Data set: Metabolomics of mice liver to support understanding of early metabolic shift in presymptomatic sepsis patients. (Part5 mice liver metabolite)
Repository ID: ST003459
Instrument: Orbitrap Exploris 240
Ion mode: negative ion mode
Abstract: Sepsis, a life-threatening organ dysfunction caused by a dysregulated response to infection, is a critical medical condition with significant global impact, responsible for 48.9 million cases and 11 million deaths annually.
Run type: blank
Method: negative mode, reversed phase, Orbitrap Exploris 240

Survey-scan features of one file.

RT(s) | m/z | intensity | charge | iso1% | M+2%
432 | 606.735 | 2.6e4 | - | - | -
432 | 103.977 | 2.3e4 | - | - | -
433 | 530.792 | 3.4e4 | - | - | -
433 | 214.926 | 2.9e4 | - | - | -
433 | 205.014 | 3.4e4 | - | - | -
433 | 690.694 | 2.6e4 | - | - | -
433 | 348.839 | 2.4e4 | - | - | -
434 | 101.981 | 5.6e4 | - | - | -
434 | 117.000 | 2.3e4 | - | - | -
435 | 608.735 | 2.7e4 | - | - | -
435 | 294.982 | 5.6e4 | - | - | -
436 | 223.902 | 6.5e4 | - | - | -
436 | 249.032 | 6.3e4 | - | - | -
436 | 305.012 | 2.5e4 | - | - | -
436 | 136.892 | 2.5e4 | - | - | -
436 | 624.754 | 2.4e4 | - | - | -
437 | 301.932 | 4.5e4 | - | - | -
437 | 199.098 | 2.7e4 | - | - | -
437 | 365.885 | 2.4e4 | - | - | -
437 | 332.020 | 1.0e5 | - | - | -
437 | 125.097 | 7.7e4 | - | - | -
437 | 321.991 | 7.4e4 | - | - | -
437 | 270.020 | 6.1e4 | - | - | -
437 | 299.096 | 5.8e4 | - | - | -
437 | 311.962 | 4.7e4 | - | - | -
437 | 328.026 | 3.5e4 | - | - | -
438 | 102.934 | 5.1e4 | - | - | -
438 | 230.986 | 4.4e4 | - | - | -
438 | 241.039 | 3.9e4 | - | - | -
438 | 147.942 | 2.7e4 | - | - | -
439 | 526.774 | 2.5e4 | - | - | -
439 | 255.070 | 5.1e4 | - | - | -
439 | 340.019 | 4.1e4 | - | - | -
440 | 362.031 | 6.1e4 | - | - | -
440 | 271.166 | 5.5e4 | - | - | -
441 | 102.957 | 4.0e4 | - | - | -
441 | 84.991 | 3.6e4 | - | - | -
441 | 145.087 | 4.7e4 | - | - | -
441 | 167.108 | 3.9e4 | - | - | -
441 | 452.849 | 2.7e4 | - | - | -
